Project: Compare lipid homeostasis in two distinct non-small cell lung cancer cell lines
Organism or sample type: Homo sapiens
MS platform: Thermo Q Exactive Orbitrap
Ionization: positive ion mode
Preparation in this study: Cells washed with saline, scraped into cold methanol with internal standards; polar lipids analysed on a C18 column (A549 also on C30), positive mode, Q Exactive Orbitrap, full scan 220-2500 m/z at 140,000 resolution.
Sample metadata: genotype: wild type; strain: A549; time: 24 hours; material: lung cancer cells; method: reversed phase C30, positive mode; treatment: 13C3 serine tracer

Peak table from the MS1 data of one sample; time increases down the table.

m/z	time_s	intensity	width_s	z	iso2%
537.380	108	2.9e5	7	2	-
348.326	108	2.9e5	5	-	-
719.503	108	2.9e5	7	2	-
566.401	108	2.8e5	6	2	-
581.406	108	2.8e5	5	2	-
603.418	108	2.8e5	5	2	-
339.238	108	2.7e5	6	-	-
794.548	108	2.7e5	5	1	-
705.487	108	2.6e5	4	-	-
544.388	108	2.6e5	7	-	-
486.346	108	2.6e5	7	2	-
690.483	108	2.6e5	6	2	-
723.602	108	2.6e5	6	-	-
683.474	108	2.6e5	5	2	-
552.385	108	2.6e5	5	2	-
595.422	108	2.5e5	7	-	-
508.359	108	2.5e5	6	2	-
668.470	108	2.4e5	6	2	-
464.333	108	2.4e5	7	2	-
530.372	108	2.3e5	6	2	-
479.338	108	2.3e5	6	2	-
523.364	108	2.2e5	5	2	-
384.259	108	2.2e5	7	-	-
741.517	108	2.2e5	7	2	-
712.495	108	2.2e5	6	2	-
654.453	108	2.1e5	5	2	-
763.529	108	2.1e5	8	2	-
486.328	108	2.0e5	7	-	-
646.457	108	2.0e5	7	2	-
428.286	108	2.0e5	6	-	-
392.234	108	1.9e5	6	-	-
748.525	108	1.9e5	7	2	-
457.324	108	1.9e5	7	-	-
838.574	108	1.9e5	4	-	-
697.491	108	1.9e5	7	-	-
500.343	108	1.9e5	8	-	-
852.590	108	1.9e5	6	1	-
780.532	108	1.9e5	5	-	-
770.538	108	1.8e5	6	2	-
295.212	108	1.8e5	7	-	-
354.248	108	1.7e5	8	-	-
512.301	108	1.7e5	9	-	-
472.312	108	1.7e5	6	-	-
414.270	108	1.6e5	6	-	-
545.376	108	1.6e5	7	-	-
596.410	108	1.6e5	6	-	-
785.543	108	1.5e5	5	2	-
821.572	108	1.5e5	6	2	-
583.077	108	1.5e5	4	-	-
722.491	108	1.5e5	6	-	-
734.510	108	1.5e5	4	2	-
435.312	108	1.5e5	7	-	-
383.264	108	1.5e5	6	-	-
298.222	108	1.5e5	7	-	-
607.431	108	1.5e5	7	-	-
587.749	108	1.4e5	4	3	-
530.354	108	1.4e5	8	-	-
896.615	108	1.4e5	5	-	-
765.541	108	1.4e5	7	-	-
727.501	108	1.4e5	5	2	-
442.302	109	2.3e5	7	1	-
398.275	109	2.3e5	7	-	-
717.615	111	3.8e5	8	1	-
811.704	111	3.4e5	6	1	-
675.477	111	3.4e5	7	2	-
638.365	111	3.3e5	7	1	-
774.709	111	3.1e5	6	1	-
791.736	111	1.9e5	6	1	-
699.604	111	1.9e5	7	1	-
653.465	111	1.8e5	5	-	-
471.340	111	1.6e5	11	-	-
611.768	111	1.4e5	6	3	-
270.218	111	4.4e5	6	-	-
760.694	111	4.4e5	6	1	-
574.317	111	4.3e5	7	1	-
618.444	111	4.3e5	7	1	-
266.173	111	3.8e5	7	-	-
665.656	111	3.0e5	8	1	-
764.537	111	3.0e5	7	-	-
573.408	111	2.8e5	8	2	-
631.450	111	2.6e5	13	-	-
624.443	111	2.4e5	6	2	-
762.672	111	2.2e5	6	1	-
702.650	111	2.1e5	6	1	-
822.579	111	2.0e5	8	1	-
657.594	111	2.0e5	7	1	-
683.610	111	1.9e5	7	-	-
484.270	111	1.9e5	6	-	-
704.499	111	1.7e5	6	2	-
726.512	111	1.7e5	6	2	-
777.545	111	1.7e5	8	2	-
526.317	111	1.6e5	9	-	-
551.396	111	1.6e5	12	2	-
697.992	111	1.6e5	7	-	-
450.285	111	1.4e5	6	-	-
544.889	111	1.4e5	7	-	-
251.185	111	3.7e5	6	-	-
230.175	111	2.0e5	9	-	-
602.430	111	2.0e5	10	2	-
493.354	111	1.9e5	7	-	-
